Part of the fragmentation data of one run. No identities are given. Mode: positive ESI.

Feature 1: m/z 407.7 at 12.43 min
m/z (Th)      Abundance (%)
---------------------------
81.2          5
89.1          4
95.2          4
107.2         4
109.2         4
121.2         4
133.2         5
179.2         4
195.3         6
206.4         7
215.3         5
216.3         5
224.4         13
260.4         5
375.6         4
389.7         2
407.6         19
407.7         100

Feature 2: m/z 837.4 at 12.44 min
m/z (Th)      Abundance (%)
---------------------------
95.2          6
109.2         10
123.2         6
239.5         7
245.5         9
263.5         13
279.5         6
313.6         100
314.6         36
337.6         35
338.6         19
539.8         14
540.8         7
563.8         11
576.1         23
577.1         18
593.1         7
837.3         6

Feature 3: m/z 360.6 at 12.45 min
m/z (Th)      Abundance (%)
---------------------------
95.2          6
109.2         4
113.2         4
121.2         4
125.2         4
129.1         5
209.4         19
215.4         4
251.4         16
261.4         14
279.5         64
280.5         9
283.5         6
297.5         100
298.5         15
311.5         26
312.5         5

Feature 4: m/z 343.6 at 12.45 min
m/z (Th)      Abundance (%)
---------------------------
81.2          14
95.2          15
97.2          9
109.2         14
113.2         9
121.2         13
125.2         10
209.4         32
251.4         23
261.4         26
277.5         16
279.5         100
280.5         10
295.5         50
297.5         71
343.6         10

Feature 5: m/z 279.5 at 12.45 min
m/z (Th)      Abundance (%)
---------------------------
57.1          3
67.1          5
81.2          7
93.2          3
95.2          10
107.2         4
109.2         5
121.2         4
125.2         6
149.2         12
201.2         12
209.4         5
219.3         41
220.3         6
279.4         100
279.4         13
279.5         16
279.5         8

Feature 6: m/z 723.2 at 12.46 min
m/z (Th)      Abundance (%)
---------------------------
85.2          18
87.1          17
89.1          94
121.2         15
131.2         10
133.2         86
147.2         14
165.3         14
173.5         19
175.3         12
177.3         25
247.5         34
291.5         48
292.5         12
335.6         12
706.2         48
707.2         32
723.2         100

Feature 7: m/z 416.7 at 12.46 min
m/z (Th)      Abundance (%)
---------------------------
95.2          40
109.2         36
123.2         27
127.2         31
141.2         32
147.3         24
155.2         39
201.3         47
289.5         23
307.5         29
317.5         48
321.6         26
339.6         32
349.6         100
367.6         35
381.7         13
385.6         41
416.7         19

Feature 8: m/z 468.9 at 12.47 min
m/z (Th)      Abundance (%)
---------------------------
69.1          3
71.2          3
81.2          4
89.1          60
95.2          3
107.2         3
109.2         5
121.2         3
133.2         48
173.5         5
177.3         17
195.3         4
239.4         7
283.5         100
284.5         11
319.6         4
451.8         8
468.9         7

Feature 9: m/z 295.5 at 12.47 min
m/z (Th)      Abundance (%)
---------------------------
81.2          12
95.2          14
107.2         7
109.2         10
123.2         10
133.2         8
135.3         10
137.2         12
151.3         9
217.4         10
235.4         39
245.4         7
263.5         100
277.5         13
295.5         7
295.5         27

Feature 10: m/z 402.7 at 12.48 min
m/z (Th)      Abundance (%)
---------------------------
81.2          28
95.2          35
109.2         27
141.2         26
169.3         22
275.5         28
303.5         54
307.5         23
307.6         28
317.6         24
321.5         21
321.6         20
335.6         100
335.6         43
367.6         29
368.7         8
371.6         36
402.7         25

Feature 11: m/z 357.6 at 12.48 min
m/z (Th)      Abundance (%)
---------------------------
67.1          20
81.2          52
93.2          18
95.2          71
109.2         45
121.2         29
123.2         26
135.3         20
247.5         25
265.5         23
275.5         52
279.5         36
293.5         100
294.5         19
309.5         34
325.6         23

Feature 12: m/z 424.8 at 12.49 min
m/z (Th)      Abundance (%)
---------------------------
71.2          4
85.2          2
89.1          47
109.2         2
130.2         5
133.2         38
151.2         4
173.5         2
177.3         7
195.3         5
239.4         100
240.4         8
407.7         6

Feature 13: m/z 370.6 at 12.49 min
m/z (Th)      Abundance (%)
---------------------------
67.1          2
69.1          3
95.2          4
109.2         3
121.2         3
149.2         4
165.3         3
173.5         5
215.4         10
233.4         2
303.5         4
321.6         4
325.7         2
328.6         25
329.5         4
329.6         5
356.6         6
370.6         100

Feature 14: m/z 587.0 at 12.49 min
m/z (Th)      Abundance (%)
---------------------------
85.2          14
89.1          100
121.2         8
133.2         79
133.2         11
149.2         8
151.2         9
173.5         8
177.3         25
191.3         8
243.5         11
371.6         13
415.7         17
551.8         8
570.0         55
571.0         24
586.9         11
587.0         37

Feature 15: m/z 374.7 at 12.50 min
m/z (Th)      Abundance (%)
---------------------------
81.2          25
95.2          28
109.2         24
115.2         18
129.2         14
135.3         13
230.4         21
248.5         33
266.5         19
276.5         51
279.5         14
280.5         76
293.5         15
294.5         100
326.6         85
344.6         22

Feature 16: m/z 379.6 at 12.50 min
m/z (Th)      Abundance (%)
---------------------------
71.2          1
85.2          1
87.1          2
89.1          15
107.2         1
119.2         1
133.2         8
151.2         2
173.5         2
177.3         1
195.3         32
329.6         1
347.6         1
347.6         1
363.7         2
379.6         2
379.6         100
379.7         4

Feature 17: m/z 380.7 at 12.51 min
m/z (Th)      Abundance (%)
---------------------------
71.2          5
85.2          3
89.1          49
95.2          2
107.2         4
130.2         2
133.2         28
151.2         5
177.3         6
195.3         100
196.3         7
317.5         3
339.6         2
363.7         4
380.6         32

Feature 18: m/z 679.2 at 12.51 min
m/z (Th)      Abundance (%)
---------------------------
85.2          10
89.1          48
125.2         16
133.2         47
177.3         15
189.3         33
227.4         70
245.4         85
246.4         14
247.5         20
291.5         29
311.6         100
312.6         25
481.8         87
482.8         37
662.1         31
663.1         17
679.2         47

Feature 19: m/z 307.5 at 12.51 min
m/z (Th)      Abundance (%)
---------------------------
69.1          8
81.2          10
95.2          10
107.2         13
109.2         12
121.2         10
135.3         11
147.3         9
151.3         9
163.3         14
177.3         7
247.5         27
275.5         100
276.5         7
307.5         19
307.6         10

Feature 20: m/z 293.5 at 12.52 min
m/z (Th)      Abundance (%)
---------------------------
67.1          31
69.1          31
79.1          21
81.2          46
93.2          22
95.2          60
101.2         19
107.2         30
109.2         40
121.2         26
135.3         24
146.8         7
247.5         19
261.4         19
275.5         52
293.5         100
293.5         30

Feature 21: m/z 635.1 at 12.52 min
m/z (Th)      Abundance (%)
---------------------------
85.2          16
87.1          17
89.1          89
121.2         22
131.2         10
133.2         85
147.2         11
165.3         19
173.5         12
177.3         24
247.5         45
291.5         59
292.5         13
335.6         13
491.8         13
618.0         77
619.0         36
635.1         100

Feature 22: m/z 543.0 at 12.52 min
m/z (Th)      Abundance (%)
---------------------------
71.2          13
81.2          10
85.2          14
89.1          100
109.2         9
121.2         9
133.2         76
173.5         13
173.5         15
177.3         21
243.5         12
287.5         10
327.5         10
371.6         15
525.9         52
526.9         22
542.9         28
543.0         26

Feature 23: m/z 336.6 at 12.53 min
m/z (Th)      Abundance (%)
---------------------------
71.2          10
85.2          6
87.1          5
89.1          54
95.2          5
101.2         11
107.2         5
109.2         12
123.2         6
133.2         12
137.2         5
151.2         100
152.3         5
287.5         6
305.5         8
319.6         5

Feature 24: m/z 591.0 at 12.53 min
m/z (Th)      Abundance (%)
---------------------------
85.2          20
87.1          15
89.1          100
121.2         28
133.2         90
147.2         12
165.3         23
177.3         27
247.5         42
280.4         13
291.5         57
292.5         19
335.6         11
447.7         21
574.0         97
575.0         51
590.9         18
591.0         70

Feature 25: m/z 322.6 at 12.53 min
m/z (Th)      Abundance (%)
---------------------------
59.1          3
69.1          3
71.2          19
85.2          13
89.1          66
95.2          3
107.2         4
107.2         3
121.2         3
130.2         3
133.2         11
151.2         100
173.5         5
291.5         7
305.6         4
305.6         6

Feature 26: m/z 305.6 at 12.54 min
m/z (Th)      Abundance (%)
---------------------------
59.1          35
71.2          72
81.2          6
85.2          20
89.1          100
97.2          6
107.2         8
109.2         7
119.2         6
121.2         8
133.2         12
146.8         3
151.2         67
245.4         6
273.5         21
305.5         9
305.6         28

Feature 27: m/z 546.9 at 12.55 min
m/z (Th)      Abundance (%)
---------------------------
85.2          22
89.1          94
95.2          20
121.2         30
133.2         89
165.3         30
173.5         23
177.3         27
247.5         28
285.5         73
291.5         65
292.5         17
303.6         32
403.6         41
529.9         100
530.9         52
546.9         22
546.9         53

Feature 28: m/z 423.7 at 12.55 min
m/z (Th)      Abundance (%)
---------------------------
71.2          4
81.2          5
89.1          41
95.2          7
109.2         7
123.2         4
133.2         31
133.2         5
163.2         6
177.3         6
195.3         5
239.4         75
375.6         7
407.7         10
423.6         5
423.6         5
423.7         100
423.7         5

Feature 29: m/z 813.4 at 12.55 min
m/z (Th)      Abundance (%)
---------------------------
95.2          4
109.2         2
123.2         2
173.5         2
191.2         2
239.5         8
313.6         100
314.6         28
465.7         4
466.7         2
539.8         16
540.8         7
552.1         39
553.1         29

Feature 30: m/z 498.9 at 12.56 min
m/z (Th)      Abundance (%)
---------------------------
71.2          17
85.2          15
89.1          100
95.2          9
109.2         9
121.2         7
133.2         66
173.5         17
177.3         19
243.5         10
283.5         15
287.5         9
327.5         23
481.9         60
482.9         18
498.7         8
498.8         11
498.9         15

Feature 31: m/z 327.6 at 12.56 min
m/z (Th)      Abundance (%)
---------------------------
69.1          16
81.2          16
95.2          17
109.2         19
121.2         11
147.3         13
179.3         14
231.4         16
249.5         24
259.5         17
277.5         100
278.5         13
295.5         57
309.5         16
313.5         16
327.6         64
327.7         13

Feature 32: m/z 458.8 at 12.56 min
m/z (Th)      Abundance (%)
---------------------------
81.2          61
95.2          88
109.2         88
121.2         58
123.2         53
133.2         56
149.3         50
165.3         48
315.5         99
331.6         53
345.6         55
359.6         48
363.7         58
377.6         60
391.7         65
409.7         98
441.7         57
441.8         100

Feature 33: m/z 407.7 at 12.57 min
m/z (Th)      Abundance (%)
---------------------------
81.2          4
89.1          7
95.2          4
107.2         5
109.2         4
121.2         5
133.2         4
135.3         4
149.2         2
173.5         8
195.3         9
206.4         4
224.4         3
234.4         6
375.6         5
407.6         4
407.6         13
407.7         100

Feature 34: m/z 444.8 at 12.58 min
m/z (Th)      Abundance (%)
---------------------------
81.2          18
95.2          19
107.2         12
109.2         21
121.2         15
133.2         12
299.5         12
317.6         52
327.6         17
345.6         78
346.6         15
363.6         100
364.6         21
377.6         58
378.6         13
395.7         62
396.7         13
409.7         16

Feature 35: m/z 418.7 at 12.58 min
m/z (Th)      Abundance (%)
---------------------------
95.2          26
129.2         29
135.3         25
149.2         24
157.3         28
171.3         39
183.3         29
189.3         32
201.3         64
213.4         28
217.4         24
227.4         100
227.4         29
231.4         38
245.4         38
291.5         24
401.6         31
418.7         29

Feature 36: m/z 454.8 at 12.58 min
m/z (Th)      Abundance (%)
---------------------------
71.2          18
83.2          7
85.2          17
89.1          100
95.2          8
109.2         9
130.2         8
133.2         65
163.2         23
173.5         16
177.3         21
239.4         11
243.5         14
257.4         14
283.5         34
437.8         91
438.8         23
454.8         9

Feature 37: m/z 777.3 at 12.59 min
m/z (Th)      Abundance (%)
---------------------------
87.1          11
89.1          94
131.2         8
133.2         100
134.2         4
173.5         22
173.5         18
175.3         4
177.3         36
221.4         9
264.9         4
309.5         6
334.6         4
455.7         4
475.2         4
591.9         92
592.9         28
777.3         80

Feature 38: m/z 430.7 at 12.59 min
m/z (Th)      Abundance (%)
---------------------------
81.2          21
95.2          30
109.2         26
121.2         21
147.3         19
151.2         18
151.3         22
165.3         18
303.5         38
311.6         19
321.6         46
331.6         74
349.6         100
350.6         18
363.6         80
381.6         40
395.7         21
399.7         25

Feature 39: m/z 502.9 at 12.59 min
m/z (Th)      Abundance (%)
---------------------------
71.2          27
85.2          19
89.1          68
121.2         38
133.2         64
147.2         10
165.3         37
173.5         11
177.3         20
209.3         19
247.5         28
291.5         38
292.5         10
359.6         76
360.6         18
485.8         100
486.8         38
502.9         24

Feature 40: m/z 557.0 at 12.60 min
m/z (Th)      Abundance (%)
---------------------------
89.1          100
95.2          7
109.2         6
121.2         6
133.2         81
134.2         6
173.5         13
173.5         8
177.3         26
283.5         6
327.5         7
371.6         92
372.6         17
540.0         8
541.0         8
556.8         6
556.9         8
557.0         22

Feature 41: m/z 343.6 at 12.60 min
m/z (Th)      Abundance (%)
---------------------------
69.1          13
81.2          17
85.1          7
93.2          11
95.2          23
107.2         12
109.2         18
111.2         32
121.2         16
223.4         42
251.4         31
261.4         19
277.5         12
279.5         91
280.5         11
297.5         100
298.5         15

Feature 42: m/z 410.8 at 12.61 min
m/z (Th)      Abundance (%)
---------------------------
71.2          22
73.1          5
85.2          21
89.1          100
95.2          6
97.2          5
109.2         5
130.2         8
133.2         61
151.2         5
173.5         6
177.3         13
195.3         9
239.4         43
243.5         8
361.6         5
393.7         93
394.7         20

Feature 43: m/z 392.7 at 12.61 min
m/z (Th)      Abundance (%)
---------------------------
69.1          10
71.2          7
83.2          7
89.1          18
95.2          9
97.2          7
109.2         8
121.2         7
133.2         8
135.3         10
149.2         6
153.3         6
173.5         8
203.3         8
257.4         100
258.4         12
287.5         7
392.7         10

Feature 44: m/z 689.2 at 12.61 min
m/z (Th)      Abundance (%)
---------------------------
87.1          9
89.1          85
90.2          14
133.2         63
134.2         18
155.2         8
173.2         9
177.3         26
178.3         11
266.5         8
284.6         100
326.6         9
438.8         11
474.8         64
501.0         18
503.8         24
504.8         50
505.8         13

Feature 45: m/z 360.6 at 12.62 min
m/z (Th)      Abundance (%)
---------------------------
81.2          5
85.1          2
95.2          7
109.2         5
111.2         12
121.2         6
135.3         4
173.5         5
223.4         17
233.4         4
251.4         15
261.4         8
279.5         29
297.5         100
298.5         15
311.5         21
312.5         4

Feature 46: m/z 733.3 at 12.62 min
m/z (Th)      Abundance (%)
---------------------------
87.1          15
89.1          100
90.2          6
130.2         6
131.2         5
133.2         94
134.2         8
173.5         12
175.3         4
177.3         32
221.4         8
265.4         3
283.5         3
309.5         3
353.6         4
547.9         66
548.9         21
733.3         43

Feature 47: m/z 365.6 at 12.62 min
m/z (Th)      Abundance (%)
---------------------------
69.1          5
71.2          12
85.2          11
89.1          57
95.2          6
109.2         5
121.2         6
133.2         26
146.9         2
151.2         5
177.3         5
195.3         29
333.6         7
347.6         7
349.6         52
365.6         100
365.6         22
365.7         2

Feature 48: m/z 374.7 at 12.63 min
m/z (Th)      Abundance (%)
---------------------------
67.1          18
81.2          32
95.2          42
109.2         22
123.2         15
165.3         15
229.4         26
247.5         40
249.5         15
265.5         14
275.5         30
279.5         100
280.5         17
293.5         37
311.5         26
325.6         43

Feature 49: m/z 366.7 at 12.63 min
m/z (Th)      Abundance (%)
---------------------------
71.2          21
85.2          19
89.1          100
95.2          5
97.2          4
107.2         6
130.2         4
133.2         42
151.2         6
173.5         4
177.3         11
195.3         58
243.5         5
349.6         71
350.6         14
366.6         10
366.8         2

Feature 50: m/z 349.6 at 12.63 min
m/z (Th)      Abundance (%)
---------------------------
69.1          6
71.2          24
85.2          21
89.1          100
95.2          7
121.2         6
121.2         5
133.2         38
151.2         17
195.3         36
227.4         8
289.5         9
299.5         5
317.5         19
349.6         44
349.6         15

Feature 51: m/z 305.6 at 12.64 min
m/z (Th)      Abundance (%)
---------------------------
71.2          31
81.2          3
85.2          23
89.1          100
97.2          4
107.2         4
119.2         3
125.2         2
130.2         9
131.2         2
133.2         19
151.2         44
203.3         3
273.5         4
305.6         4
305.6         4

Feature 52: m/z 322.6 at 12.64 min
m/z (Th)      Abundance (%)
---------------------------
71.2          26
85.2          20
89.1          100
90.2          3
95.2          3
107.2         5
121.2         2
130.2         5
133.2         27
151.2         92
152.3         3
173.5         2
291.5         5
291.5         5
305.6         41
306.6         3

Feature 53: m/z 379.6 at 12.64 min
m/z (Th)      Abundance (%)
---------------------------
71.2          3
81.2          3
89.1          7
95.2          2
107.2         3
109.2         5
121.2         3
133.2         5
165.3         2
173.5         3
195.3         12
329.6         2
347.6         2
347.6         3
363.7         4
379.6         3
379.6         100
379.7         5

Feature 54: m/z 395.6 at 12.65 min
m/z (Th)      Abundance (%)
---------------------------
69.1          4
81.2          7
89.1          6
95.2          6
109.2         6
121.2         6
133.2         6
135.3         5
137.2         4
173.5         15
195.3         7
196.3         4
345.6         6
363.6         6
377.7         2
378.6         4
395.6         100
395.7         19

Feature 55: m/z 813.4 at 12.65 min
m/z (Th)      Abundance (%)
---------------------------
95.2          5
109.2         4
173.5         14
173.5         8
239.5         9
240.5         6
257.5         4
313.6         100
314.6         76
315.6         13
465.7         4
466.7         5
539.8         7
540.8         17
541.8         7
552.1         26
553.1         56
554.1         22

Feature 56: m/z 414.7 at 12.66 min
m/z (Th)      Abundance (%)
---------------------------
71.2          20
81.2          6
85.2          11
89.1          22
93.2          6
95.2          10
109.2         8
121.2         35
133.2         13
137.2         32
165.3         26
209.3         7
271.4         100
272.4         10
347.6         16
365.6         8
397.7         27
414.6         10

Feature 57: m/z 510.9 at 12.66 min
m/z (Th)      Abundance (%)
---------------------------
71.2          7
81.2          7
83.2          7
85.2          6
95.2          12
97.2          4
109.2         8
123.2         5
137.3         4
239.5         27
240.5         5
298.6         3
313.6         100
314.6         26
331.6         36
332.6         11

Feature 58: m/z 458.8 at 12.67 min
m/z (Th)      Abundance (%)
---------------------------
71.2          21
89.1          53
95.2          16
109.2         14
121.2         37
133.2         44
165.3         36
209.3         16
247.5         16
291.5         19
315.5         100
316.5         16
331.6         13
377.6         33
391.7         11
409.7         32
441.8         76
442.8         19

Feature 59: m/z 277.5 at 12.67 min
m/z (Th)      Abundance (%)
---------------------------
67.1          12
81.2          16
88.9          2
93.2          14
95.2          17
107.2         12
109.2         16
121.2         14
133.2         9
135.3         8
137.2         2
165.3         12
173.5         10
179.3         9
231.4         13
249.5         35
259.5         9
277.5         100

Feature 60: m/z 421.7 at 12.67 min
m/z (Th)      Abundance (%)
---------------------------
81.2          4
89.1          4
93.2          3
95.2          6
99.2          3
109.2         5
121.2         4
123.2         4
133.2         4
151.3         3
173.5         7
230.4         4
277.5         10
309.5         7
389.6         4
389.7         6
421.7         25
421.7         100

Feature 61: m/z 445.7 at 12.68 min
m/z (Th)      Abundance (%)
---------------------------
81.2          6
95.2          8
107.2         6
109.2         9
121.2         6
144.2         18
145.2         5
176.2         18
185.3         9
318.6         6
333.4         24
346.6         9
364.6         7
378.6         9
396.7         6
445.7         100
445.7         17
445.7         23

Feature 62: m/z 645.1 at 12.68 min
m/z (Th)      Abundance (%)
---------------------------
87.1          8
89.1          100
90.2          4
130.2         9
131.2         4
133.2         92
134.2         5
173.5         3
175.3         2
177.3         30
221.4         7
283.5         4
327.5         4
371.6         4
415.7         6
459.7         92
460.7         23
645.1         55

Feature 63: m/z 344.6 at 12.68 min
m/z (Th)      Abundance (%)
---------------------------
69.1          6
81.2          6
83.2          6
89.1          5
95.2          8
107.2         5
135.3         5
165.3         5
173.5         9
231.4         8
249.5         22
277.5         100
278.5         14
295.5         14
309.5         14
313.5         10
344.7         4

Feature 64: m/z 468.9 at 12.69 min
m/z (Th)      Abundance (%)
---------------------------
71.2          4
89.1          65
95.2          4
107.2         3
109.2         5
117.2         3
123.2         3
133.2         52
135.3         3
177.3         16
195.3         5
239.4         7
283.5         100
284.5         14
451.7         3
451.8         9
468.8         3
468.9         5

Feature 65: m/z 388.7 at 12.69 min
m/z (Th)      Abundance (%)
---------------------------
81.2          45
83.2          28
95.2          55
109.2         41
123.2         55
187.3         55
201.3         44
215.4         32
279.5         24
289.5         29
293.5         70
307.5         33
321.6         27
339.6         100
340.6         28
371.6         22

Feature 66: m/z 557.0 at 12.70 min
m/z (Th)      Abundance (%)
---------------------------
87.1          5
89.1          89
90.2          5
130.2         4
133.2         84
134.2         6
173.5         7
177.3         25
178.3         3
221.4         3
283.5         5
327.5         6
371.6         100
372.6         24
540.0         3
556.8         3
556.9         5
557.0         23

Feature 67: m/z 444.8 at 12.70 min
m/z (Th)      Abundance (%)
---------------------------
69.1          14
81.2          14
95.2          14
109.2         16
121.2         15
135.1         21
136.2         15
144.2         100
176.2         96
178.2         16
317.6         32
327.6         12
335.6         14
345.6         47
349.6         19
363.6         34
377.6         59
395.7         26

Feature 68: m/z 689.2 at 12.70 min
m/z (Th)      Abundance (%)
---------------------------
87.1          11
89.1          99
90.2          5
130.2         9
131.2         5
133.2         100
134.2         6
173.5         3
175.3         3
177.3         30
178.3         3
221.4         6
283.5         5
415.7         4
459.7         4
503.8         75
504.8         24
689.2         48

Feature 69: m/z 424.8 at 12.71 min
m/z (Th)      Abundance (%)
---------------------------
69.1          5
71.2          5
81.2          5
89.1          66
95.2          5
109.2         9
121.2         5
133.2         50
135.3         5
151.2         5
163.2         9
177.3         8
195.3         8
239.4         100
240.4         8
375.6         4
407.7         11
424.7         7

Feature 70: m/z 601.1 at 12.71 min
m/z (Th)      Abundance (%)
---------------------------
87.1          7
89.1          100
90.2          4
130.2         9
133.2         97
134.2         7
173.5         3
177.3         29
178.3         3
221.4         5
239.4         2
283.5         4
327.5         5
371.6         5
415.7         99
416.7         28
584.0         3
601.1         38

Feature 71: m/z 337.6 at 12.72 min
m/z (Th)      Abundance (%)
---------------------------
69.1          6
81.2          6
95.2          5
109.2         8
147.3         6
151.2         5
161.3         5
221.4         8
231.4         6
235.4         8
249.4         14
277.5         51
278.5         5
305.5         100
306.5         13
337.6         5

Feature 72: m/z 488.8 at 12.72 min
m/z (Th)      Abundance (%)
---------------------------
71.1          44
81.2          34
95.2          46
109.2         36
121.2         26
135.3         20
137.3         68
149.3         18
155.3         82
183.3         33
201.3         17
251.4         26
383.7         26
435.7         17
453.8         100
454.8         30
471.8         61
472.8         26

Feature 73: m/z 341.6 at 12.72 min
m/z (Th)      Abundance (%)
---------------------------
69.1          100
83.2          47
95.2          36
97.2          73
109.2         43
111.2         30
121.2         23
137.2         36
155.3         78
179.3         31
245.5         24
263.5         92
281.5         29
291.5         100
309.5         24
327.6         35
341.7         18

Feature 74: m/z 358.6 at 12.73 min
m/z (Th)      Abundance (%)
---------------------------
69.1          57
83.2          38
95.2          27
97.2          61
109.2         29
111.2         34
123.2         27
155.3         68
179.3         22
263.5         82
281.5         54
291.5         64
294.5         22
309.5         100
327.6         80
341.6         27
358.7         10

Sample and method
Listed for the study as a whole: Synechococcus, environmental samples
MS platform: Orbitrap ID-X
Sample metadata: extract: PPL solid-phase extraction; method: Orbitrap ID-X, positive mode, MS2
Dataset: DOM Interlab-LCMS 2021 - lab13
Repository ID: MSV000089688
